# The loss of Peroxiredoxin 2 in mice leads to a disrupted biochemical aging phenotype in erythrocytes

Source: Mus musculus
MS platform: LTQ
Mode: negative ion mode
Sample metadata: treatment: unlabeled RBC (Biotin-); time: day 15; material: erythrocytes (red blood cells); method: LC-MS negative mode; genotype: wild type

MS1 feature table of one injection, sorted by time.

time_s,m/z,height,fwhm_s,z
333,655.0,7.4e3,4,-
333,127.2,7.1e3,5,-
333,883.6,6.6e3,3,-
333,595.2,6.1e3,7,-
333,591.5,5.7e3,5,-
333,656.0,5.1e3,4,-
333,679.2,5.0e3,3,-
333,618.2,3.1e3,4,-
334,371.4,9.0e3,9,-
334,111.1,8.3e3,4,-
334,639.8,8.2e3,4,-
334,660.6,8.0e3,5,-
334,773.5,7.3e3,11,-
334,844.3,7.0e3,4,-
334,443.4,6.0e3,4,-
334,324.4,5.1e3,4,-
334,822.7,4.0e3,2,-
334,688.4,3.9e3,4,-
334,592.2,3.7e3,3,-
334,194.3,3.3e3,5,-
334,552.7,3.3e3,2,-
334,436.3,3.1e3,5,-
334,902.5,2.8e3,5,-
334,208.2,1.2e4,3,-
334,525.3,1.2e4,2,-
334,836.1,1.0e4,4,-
334,503.2,5.3e3,3,-
334,226.4,5.2e3,3,-
334,384.3,5.2e3,4,-
334,690.6,5.1e3,5,-
334,220.3,4.8e3,4,-
334,593.4,4.0e3,14,-
334,128.2,3.9e3,12,-
334,787.5,3.3e3,3,-
334,751.5,3.3e3,5,-
335,654.2,1.2e4,2,-
335,621.6,1.1e4,7,-
335,375.4,8.9e3,5,-
335,882.6,8.1e3,3,-
335,583.5,6.7e3,2,-
335,410.4,6.6e3,1,-
335,478.5,6.5e3,14,-
335,889.5,4.3e3,4,-
335,389.2,3.8e3,2,-
335,719.5,8.7e3,3,-
335,887.3,7.6e3,3,-
335,694.9,6.7e3,2,-
335,678.1,5.2e3,3,-
335,709.5,5.0e3,2,-
335,148.1,5.0e3,5,-
335,870.1,4.6e3,10,-
335,441.4,1.2e4,2,-
335,442.8,7.5e3,6,-
335,393.1,5.9e3,4,-
335,596.1,5.4e3,2,-
335,368.7,4.7e3,3,-
335,724.3,3.9e3,5,-
335,451.5,3.9e3,7,-
335,504.6,3.2e3,3,-
335,576.2,2.4e3,4,-
336,357.2,1.3e4,3,-
336,876.6,1.2e4,7,-
336,861.2,1.1e4,2,-
336,668.3,8.2e3,2,-
336,420.2,7.9e3,3,-
336,662.7,7.9e3,8,-
336,448.4,7.7e3,6,-
336,180.1,7.5e3,6,-
336,464.3,7.4e3,2,-
336,360.4,4.2e3,2,-
336,872.3,3.5e3,2,-
336,674.7,3.4e3,3,-
336,383.2,1.2e4,3,-
336,394.4,1.1e4,3,-
336,599.3,9.8e3,3,-
336,667.5,8.3e3,2,-
336,857.7,6.3e3,2,-
336,886.8,5.8e3,3,-
336,552.2,5.2e3,3,-
336,804.3,5.2e3,4,-
336,606.2,4.7e3,2,-
337,856.0,1.3e4,6,-
337,574.4,1.2e4,3,-
337,774.5,1.2e4,4,-
337,410.3,1.1e4,1,-
337,678.6,1.0e4,5,-
337,750.6,9.3e3,2,-
337,622.6,9.2e3,5,-
337,887.7,8.2e3,3,-
337,519.4,7.8e3,2,-
337,191.2,7.7e3,6,-
337,467.2,6.9e3,3,-
337,130.3,6.1e3,5,-
337,126.1,6.0e3,5,-
337,772.5,6.0e3,3,-
337,796.3,1.3e4,3,-
337,843.1,1.3e4,2,-
337,868.2,1.3e4,8,-
337,723.5,1.3e4,3,-
337,651.2,1.0e4,4,-
